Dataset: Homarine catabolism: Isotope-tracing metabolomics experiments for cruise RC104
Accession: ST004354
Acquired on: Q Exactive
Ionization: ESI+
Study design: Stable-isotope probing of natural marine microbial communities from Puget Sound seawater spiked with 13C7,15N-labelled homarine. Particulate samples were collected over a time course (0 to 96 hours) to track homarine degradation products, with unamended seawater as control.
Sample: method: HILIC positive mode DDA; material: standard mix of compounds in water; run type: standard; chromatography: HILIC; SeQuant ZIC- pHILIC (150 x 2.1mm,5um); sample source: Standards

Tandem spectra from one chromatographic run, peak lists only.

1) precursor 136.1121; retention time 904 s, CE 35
121.0889|2 136.1122|100

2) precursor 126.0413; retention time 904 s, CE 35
52.8967|21 55.9752|19 57.0568|21 74.9440|16 76.0105|23 84.9277|30 85.0515|69 94.8616|19 101.0256|70 102.0223|100 103.0257|95 119.0362|53 120.0328|62 121.0153|62 121.0363|59

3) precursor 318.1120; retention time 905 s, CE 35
70.0662|6 164.1801|5 201.0072|8 219.0179|12 224.9456|5 230.0340|12 248.0438|52 254.0326|26 268.0494|6 268.9469|17 270.0653|19 272.0452|15 272.0816|16 288.0761|18 289.9248|6 290.0905|87 294.9378|38 294.9769|6 295.0958|71 312.9565|6 313.1065|100 318.1123|9

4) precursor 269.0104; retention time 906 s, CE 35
61.0351|12 62.9764|14 103.1057|12 128.9537|41 132.9662|20 134.9989|25 150.9766|26 153.0095|65 158.0151|60 161.0285|13 168.9870|19 176.0259|100 199.0419|36 217.1541|26 217.1671|77 222.9608|36 240.9715|20

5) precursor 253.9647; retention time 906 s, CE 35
52.0085|3 180.0770|3 212.9384|85 230.9491|100 248.9458|19 250.0676|3 253.9649|10

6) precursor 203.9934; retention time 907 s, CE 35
85.0289|5 136.9501|3 136.9877|5 154.9983|100 160.0038|5 173.0089|26 178.0142|66 196.0251|4 198.9891|6 201.0298|4

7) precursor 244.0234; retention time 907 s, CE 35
85.1048|11 100.0249|44 118.0353|43 152.0933|13 179.9815|44 197.9919|100 202.9973|15 214.9870|14 215.9560|13 215.9872|22 221.0079|27 226.1803|16 233.9671|17 238.9355|14 238.9718|14

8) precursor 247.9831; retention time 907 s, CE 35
62.9438|4 76.9522|3 82.9196|4 136.9880|5 137.0293|4 154.9982|99 167.0197|4 173.0088|37 178.0142|100 185.1164|4 189.1641|4 196.0244|6 198.9716|10 198.9880|8 203.9938|9 206.9345|22 222.0037|4 224.9441|48 242.9576|5

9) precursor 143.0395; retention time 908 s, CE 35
97.0082|22 100.1128|3 102.0135|3 118.0354|3 120.0239|100 138.0344|10 143.0397|10

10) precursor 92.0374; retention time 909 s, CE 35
51.9493|9 52.0190|100 64.0837|8 65.0267|23 69.9651|10 72.9089|10

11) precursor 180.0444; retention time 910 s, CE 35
116.9886|3 134.9991|78 153.0096|100 158.0150|32 176.0256|50

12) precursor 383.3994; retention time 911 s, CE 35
60.9325|28 110.0855|36 160.8704|41 184.0108|30 193.1336|37 219.8713|69 219.8837|61 266.9579|71 267.9586|46 279.0793|35 282.9346|60 290.9280|100

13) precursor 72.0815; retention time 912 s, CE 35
55.0550|19 57.0581|7 72.0815|100

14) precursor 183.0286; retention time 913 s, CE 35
96.0643|3 110.0718|6 118.9864|3 136.9965|80 153.0095|4 154.0100|4 155.0070|100 160.0124|32 166.1340|5 178.0229|48

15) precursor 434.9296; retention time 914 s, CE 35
117.9846|10 163.9958|10 166.1664|10 216.0528|100 292.9743|11 390.4743|11 408.8708|13

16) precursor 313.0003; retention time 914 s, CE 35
69.9143|11 70.0467|11 72.8822|10 74.1078|10 75.8935|10 91.0548|100 123.8446|10 134.9995|16 149.0237|38 153.0095|11 158.0151|21 176.0256|36 199.0415|14 214.9651|14 218.7702|58 271.9301|25 286.9066|64 289.9412|44 304.9169|66

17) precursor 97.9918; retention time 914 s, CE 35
56.9656|100

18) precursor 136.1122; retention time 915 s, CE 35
121.0889|3 136.1122|100

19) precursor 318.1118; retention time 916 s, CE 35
69.8960|4 201.0065|8 219.0172|13 230.0329|14 248.0437|39 254.0337|24 268.0491|8 268.9464|19 270.0641|17 272.0434|12 272.0799|13 286.0598|4 288.0750|15 290.0908|69 292.9240|7 294.9370|45 295.0962|67 313.1065|100 318.1120|20

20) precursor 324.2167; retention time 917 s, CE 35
70.0898|35 73.0100|30 181.1549|35 203.1448|32 208.9676|81 212.9383|100 227.0327|35 228.9156|41 230.9129|80 230.9490|66 266.9574|63 272.9622|55 274.9615|55 297.9333|65 303.8604|35 318.8939|36

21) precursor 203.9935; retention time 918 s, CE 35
85.0290|3 136.9497|4 136.9872|8 154.9982|100 160.0037|5 173.0089|28 178.0142|66 180.9770|4 196.0249|3 198.9884|4 201.0303|3

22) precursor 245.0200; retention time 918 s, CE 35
51.8962|5 69.9397|6 70.0521|6 72.9675|9 73.0007|6 73.0623|5 83.0231|6 96.1249|6 128.9537|76 154.9983|47 173.0088|14 178.0142|51 195.1404|6 195.2112|6 203.9930|9 216.9534|9 218.9554|100 222.0068|6 239.9690|12

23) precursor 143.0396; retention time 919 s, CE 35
97.0081|19 100.1126|5 102.0225|3 120.0239|100 137.9978|3 138.0342|8 143.0399|7

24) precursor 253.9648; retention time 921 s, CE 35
75.8728|3 110.8409|3 194.9279|3 212.9385|91 230.9492|100 248.9463|20 253.9651|18

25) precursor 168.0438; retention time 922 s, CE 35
79.0566|4 83.9880|3 84.0118|7 102.0224|80 104.0017|4 120.0329|73 122.0121|34 125.0384|5 126.0778|10 127.0176|3 128.8247|3 140.0041|5 140.0224|16 143.0486|6 145.0097|15 145.0278|100 145.0822|4 163.0199|16 163.0384|32 168.0438|15

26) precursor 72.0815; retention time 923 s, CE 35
55.0551|20 56.0503|1 57.0582|7 72.0815|100

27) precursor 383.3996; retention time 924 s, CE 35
52.0800|23 67.1009|28 68.0655|23 69.8881|26 69.9552|24 72.9701|26 185.8475|30 266.9573|67 272.9168|62 275.1362|31 282.9347|66 289.9264|36 290.9272|100 334.0763|29

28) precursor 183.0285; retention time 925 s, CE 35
96.0643|4 110.0718|7 118.9861|4 135.9920|4 136.9965|82 154.0104|4 155.0070|100 160.0124|31 166.1339|4 178.0230|48 183.0285|4

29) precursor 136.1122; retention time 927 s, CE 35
121.0889|2 136.1123|100

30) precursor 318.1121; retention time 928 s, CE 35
69.9822|5 146.0663|6 219.0176|11 230.0336|12 241.0021|15 248.0439|41 252.0552|4 254.0333|22 268.0496|9 268.9457|20 270.0648|17 272.0445|15 272.0806|16 286.0598|8 288.0746|17 290.0907|72 294.9369|35 294.9763|23 295.0960|71 312.9868|19 313.1066|100 318.1122|17

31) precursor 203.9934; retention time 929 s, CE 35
85.0291|4 136.9876|7 154.9982|100 160.0038|3 162.9294|3 173.0089|35 178.0142|67 196.0249|4 201.0305|4

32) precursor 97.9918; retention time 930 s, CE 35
56.9656|100

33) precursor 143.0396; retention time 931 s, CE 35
97.0081|16 100.1126|4 120.0239|100 138.0343|9 143.0394|7

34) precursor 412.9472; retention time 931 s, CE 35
58.9045|34 69.8941|29 71.9426|28 73.0572|34 79.0636|26 148.1510|28 222.0656|100

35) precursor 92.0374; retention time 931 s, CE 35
50.9168|8 52.0190|100 65.0268|18 72.0234|7

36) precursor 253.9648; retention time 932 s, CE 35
57.0255|3 63.0031|3 69.9279|3 75.9715|3 160.8746|4 191.9061|3 212.9385|90 219.8764|14 230.9493|100 248.9483|27 248.9913|3 253.9650|16

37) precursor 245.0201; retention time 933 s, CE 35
122.9874|9 128.9538|76 130.8472|6 154.9984|41 173.0088|18 178.0143|61 203.9936|11 218.9553|100 227.0132|8

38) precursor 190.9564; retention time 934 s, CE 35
70.0441|7 104.9229|7 117.0745|10 124.0816|6 138.1382|6 161.9005|6 168.0504|7 190.9566|100

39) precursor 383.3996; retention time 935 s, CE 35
57.0786|25 75.9880|19 86.9117|26 91.0778|22 133.9151|21 143.9513|22 150.0522|21 160.9616|20 193.1333|39 200.9102|32 264.9246|23 266.9575|51 272.9973|21 282.9343|30 290.9268|100 301.9781|36 313.9084|29

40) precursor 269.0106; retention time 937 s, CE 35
58.9962|12 100.0383|14 128.9536|37 134.9991|39 137.0034|12 153.0093|13 158.0149|28 176.0255|100 180.0852|12 181.0305|17 199.0415|12 208.1460|11 227.0066|11 229.1784|11

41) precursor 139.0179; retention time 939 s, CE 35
56.9656|100 62.0314|6 75.9432|8 97.9919|15 99.1307|8 108.0694|8 111.0918|7 116.0020|10 134.0128|11

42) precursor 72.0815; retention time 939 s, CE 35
55.0551|20 57.0581|6 72.0815|100

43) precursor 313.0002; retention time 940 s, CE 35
73.0346|12 91.0548|100 133.1423|10 134.9992|13 149.0237|35 158.0149|15 161.9875|14 176.0260|26 181.0314|13 193.1338|14 199.0413|19 200.2062|11 271.9301|12 282.9354|14 286.9065|62 289.9404|34 304.9173|59

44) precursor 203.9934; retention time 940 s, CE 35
136.9877|7 154.9982|100 173.0088|28 178.0142|67 180.9777|4 198.9878|5 201.0304|4

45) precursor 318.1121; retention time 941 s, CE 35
207.0065|4 219.0175|11 230.0334|14 248.0435|40 254.0336|21 268.0491|7 268.9453|23 270.0641|22 272.0444|13 272.0804|8 286.0595|4 286.9561|6 288.0755|17 290.0905|69 292.9235|7 294.9360|40 294.9763|8 295.0963|63 312.9592|5 312.9870|5 313.1067|100 318.1131|12

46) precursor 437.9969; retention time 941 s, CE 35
61.9497|13 67.0868|15 70.0798|17 70.0912|14 144.1426|15 216.1238|43 216.1367|100 274.9599|68 341.8742|15 352.9092|26 370.9198|30 431.9561|16 432.4227|18

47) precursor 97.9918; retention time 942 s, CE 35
56.9656|100

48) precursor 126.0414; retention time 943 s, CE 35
72.8766|21 72.8995|24 72.9281|19 84.0564|23 84.9277|29 85.0516|100 101.0257|74 102.0224|76 103.0258|83 109.0765|33 119.0361|45 120.0330|92 121.0154|82 121.0362|68 121.0428|19

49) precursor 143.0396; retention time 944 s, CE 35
97.0081|18 120.0238|100 138.0344|11 143.0395|8

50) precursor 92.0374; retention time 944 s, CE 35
52.0190|100 63.8964|8 75.9505|8 78.9534|7 92.0374|16

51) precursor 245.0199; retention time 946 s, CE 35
61.9211|5 128.9538|67 154.9982|61 173.0090|17 178.0143|58 203.9939|15 216.9840|7 218.9552|100 220.9203|16 222.0076|7 239.9695|7

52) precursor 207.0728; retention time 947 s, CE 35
67.0655|25 69.9665|29 100.0247|43 128.9531|26 143.0191|30 143.0303|88 180.9615|53 198.9712|100

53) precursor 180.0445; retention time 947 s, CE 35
116.9887|4 134.9990|83 153.0096|100 158.0150|33 176.0256|52

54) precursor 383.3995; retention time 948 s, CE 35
69.9976|16 72.9183|14 72.9221|13 73.0472|13 85.9192|14 87.9384|13 103.9979|11 167.1335|14 169.2150|13 217.1650|100 266.9569|30 272.9176|20 275.2652|19 290.9278|57 294.8107|15

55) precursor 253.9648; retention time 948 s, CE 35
124.0585|3 147.1380|3 212.9384|98 230.9493|100 248.9458|20 253.9649|18

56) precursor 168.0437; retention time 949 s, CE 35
84.0119|8 102.0224|89 104.0016|4 118.0349|3 120.0327|72 121.9937|5 122.0119|30 125.0378|4 126.0774|7 140.0045|5 140.0224|14 143.0483|5 145.0097|16 145.0278|100 163.0199|22 163.0383|42 163.0450|6 168.0439|14

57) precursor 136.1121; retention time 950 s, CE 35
121.0890|2 136.1122|100

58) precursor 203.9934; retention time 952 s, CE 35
136.9501|3 136.9877|7 154.9982|100 160.0040|4 173.0089|29 178.0143|68 180.9780|3 196.0248|5 198.9889|4

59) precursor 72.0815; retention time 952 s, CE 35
55.0551|21 57.0581|7 72.0816|100

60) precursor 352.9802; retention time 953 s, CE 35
62.9622|26 107.8725|29 152.0510|41 192.9898|100 207.0704|32 210.9999|49 216.0054|74 234.0159|57 239.0219|37 270.9769|45 274.2872|31 283.9291|29 308.8882|57 326.8862|95 329.9123|29

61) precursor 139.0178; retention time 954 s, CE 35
56.9656|100 69.8843|7 74.0328|7 97.9918|12 98.0968|9 107.8699|7 114.0385|7 116.0021|24 134.0128|8

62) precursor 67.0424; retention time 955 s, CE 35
53.6367|59 54.6281|68 62.4321|65 64.6653|74 67.0423|100

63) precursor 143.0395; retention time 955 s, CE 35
78.9978|4 97.0081|18 102.0135|3 120.0239|100 138.0343|11 143.0399|6
